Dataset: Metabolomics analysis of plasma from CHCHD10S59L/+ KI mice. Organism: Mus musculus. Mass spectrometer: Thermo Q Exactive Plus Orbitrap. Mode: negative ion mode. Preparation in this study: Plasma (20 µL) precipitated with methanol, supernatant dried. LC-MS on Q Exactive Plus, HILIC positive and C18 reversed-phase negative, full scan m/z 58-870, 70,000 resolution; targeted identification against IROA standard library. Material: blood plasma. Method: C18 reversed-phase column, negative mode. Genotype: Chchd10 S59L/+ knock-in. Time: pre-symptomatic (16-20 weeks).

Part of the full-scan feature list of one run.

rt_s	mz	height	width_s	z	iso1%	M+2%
913	724.456	1.7e5	2	-	-	-
913	860.568	4.1e5	6	1	47	-
913	75.007	1.6e5	24	-	-	-
914	114.989	2.1e5	8	-	-	-
914	409.312	1.6e5	2	-	-	-
914	112.997	1.6e5	3	-	-	-
915	830.593	2.5e5	56	-	-	-
915	326.188	9.8e5	42	-	-	-
916	114.933	5.4e5	8	-	-	-
917	131.034	5.1e5	3	-	-	-
917	100.932	2.3e5	2	-	-	-
917	842.556	1.5e5	7	-	-	-
918	115.907	2.1e5	2	-	-	-
918	327.180	2.4e5	33	-	-	-
918	393.172	5.6e5	40	-	-	-
918	479.302	1.8e5	11	-	-	-
920	858.553	4.6e5	11	1	46	-
920	237.117	3.4e5	18	-	-	-
920	114.989	1.5e5	2	-	-	-
921	461.160	2.3e5	36	-	-	-
921	355.286	6.4e5	2	1	22	-
922	114.989	1.5e5	1	-	-	-
923	101.023	1.9e5	36	-	-	-
923	114.989	1.7e5	1	-	-	-
923	114.933	5.7e5	8	-	-	-
924	341.270	3.8e5	3	1	21	-
924	97.930	2.2e5	3	-	-	-
925	100.932	2.5e5	8	-	-	-
925	114.989	2.2e5	6	-	-	-
925	117.924	5.0e5	31	-	-	-
926	100.925	4.8e5	7	-	-	-
927	114.933	4.9e5	7	-	-	-
929	100.932	2.8e5	12	-	-	-
930	820.563	2.9e5	6	-	-	-
931	564.345	6.2e5	2	1	38	15
932	121.028	1.5e5	12	-	-	-
932	417.341	3.6e5	34	-	-	-
932	117.924	4.9e5	10	-	-	-
932	114.989	1.8e5	4	-	-	-
933	862.583	8.9e5	6	1	60	-
933	844.572	3.1e5	8	-	-	-
934	845.576	1.7e5	5	-	-	-
935	537.387	1.5e5	8	-	-	-
936	114.989	2.0e5	4	-	-	-
939	114.933	5.3e5	24	-	-	-
940	224.185	1.5e5	33	-	-	-
941	115.907	2.7e5	2	-	-	-
941	443.230	2.5e5	10	-	-	-
941	472.232	2.4e5	15	1	36	-
941	362.238	2.0e5	27	-	-	-
941	114.989	2.1e5	7	-	-	-
942	861.571	6.3e5	9	-	-	-
943	117.924	4.2e5	5	-	-	-
943	804.577	1.7e5	48	-	-	-
944	115.932	3.1e5	5	-	-	-
944	112.996	1.6e5	7	-	-	-
945	385.315	1.0e6	7	-	-	-
945	146.922	1.5e5	2	-	-	-
946	621.438	3.1e5	2	1	44	-
946	130.983	1.7e5	17	-	-	-
946	386.318	2.8e5	5	1	16	-
947	100.925	5.4e5	20	-	-	-
947	114.989	1.8e5	3	-	-	-
949	802.562	2.6e5	71	-	-	-
950	89.023	6.1e5	14	-	-	-
950	117.924	4.7e5	10	-	-	-
950	114.989	1.9e5	3	-	-	-
950	842.557	3.3e5	12	-	-	-
951	269.213	2.8e5	19	-	-	-
951	115.932	2.7e5	3	-	-	-
951	843.560	1.5e5	10	-	-	-
952	498.290	1.5e5	11	-	-	-
953	100.932	2.6e5	16	-	-	-
953	114.989	2.1e5	5	-	-	-
955	846.588	7.4e5	7	1	52	-
955	338.209	4.8e5	33	1	18	-
955	536.389	5.9e5	53	-	-	-
955	114.989	1.9e5	4	-	-	-
956	100.932	2.0e5	1	-	-	-
956	473.181	1.4e5	14	-	-	-
957	187.097	2.2e5	3	-	-	-
958	465.305	3.5e5	54	-	-	-
958	97.930	2.6e5	52	-	-	-
958	114.933	4.5e5	10	-	-	-
958	405.193	3.2e5	28	-	-	-
960	114.989	2.2e5	2	-	-	-
960	117.924	5.0e5	17	-	-	-
961	744.564	3.5e5	2	1	42	-
962	89.023	6.0e5	11	-	-	-
962	173.925	5.7e5	77	-	-	-
962	114.989	2.2e5	6	-	-	-
962	537.386	1.6e5	24	-	-	-
964	818.557	5.6e5	10	1	53	17
964	115.907	2.3e5	2	-	-	-
965	745.552	5.9e5	8	1	51	17
966	146.923	1.7e5	5	-	-	-
968	114.989	1.6e5	2	-	-	-
968	90.932	4.2e5	94	-	-	-
969	92.928	1.8e5	34	-	-	-
969	114.933	4.3e5	2	-	-	-
969	115.932	2.9e5	2	-	-	-
971	114.989	1.9e5	5	-	-	-
971	114.933	4.2e5	3	-	-	-
972	391.226	5.6e5	29	-	-	-
972	844.572	5.1e5	15	1	55	-
972	733.552	2.8e5	8	-	-	-
974	117.924	5.3e5	5	-	-	-
974	146.923	1.6e5	5	-	-	-
974	101.923	1.5e5	17	-	-	-
975	114.989	1.9e5	4	-	-	-
975	146.922	1.5e5	2	-	-	-
977	146.960	5.0e5	6	-	-	-
978	146.922	1.4e5	2	-	-	-
978	130.983	2.5e5	24	-	-	-
979	511.328	2.6e5	24	-	-	-
979	232.931	1.8e5	9	-	-	-
979	588.353	1.5e5	10	-	-	-
981	601.412	1.7e5	2	1	33	-
981	639.442	1.6e5	3	-	-	-
982	159.946	2.1e5	71	-	-	-
982	556.308	1.8e5	2	1	52	-
982	747.568	6.0e5	3	1	44	11
983	376.928	4.3e5	2	1	24	-
985	668.458	2.9e5	2	1	47	-
985	582.511	6.3e5	2	1	44	-
985	551.403	3.2e5	3	1	31	-
985	337.206	7.8e5	2	1	24	-
985	425.259	7.2e5	2	1	26	-
985	114.933	5.2e5	2	-	-	-
985	110.975	2.6e5	2	-	-	-
985	134.894	2.4e5	3	-	-	-
985	772.596	1.9e5	1	1	46	-
985	142.928	1.8e5	3	-	-	-
985	355.159	1.8e5	3	-	-	-
985	383.190	1.7e5	3	-	-	-
985	483.279	1.5e5	1	-	-	-
986	514.276	9.1e5	2	1	43	8
986	535.386	5.5e5	2	1	39	-
986	256.156	4.2e5	2	1	19	-
986	97.930	3.4e5	2	-	-	-
986	224.129	3.3e5	3	-	-	-
986	265.148	2.8e5	2	-	-	-
986	281.143	2.3e5	2	-	-	-
986	307.196	1.7e5	2	-	-	-
986	353.201	1.6e5	1	-	-	-
986	171.946	1.6e5	2	-	-	-
986	309.175	1.5e5	2	-	-	-
986	100.932	6.0e5	2	-	-	-
986	133.922	4.3e5	2	-	-	-
986	145.923	3.8e5	3	-	-	-
986	528.277	2.3e5	2	1	34	-
986	118.932	1.6e5	2	-	-	-
986	114.989	2.1e5	10	-	-	-
987	617.390	3.2e5	5	-	-	-
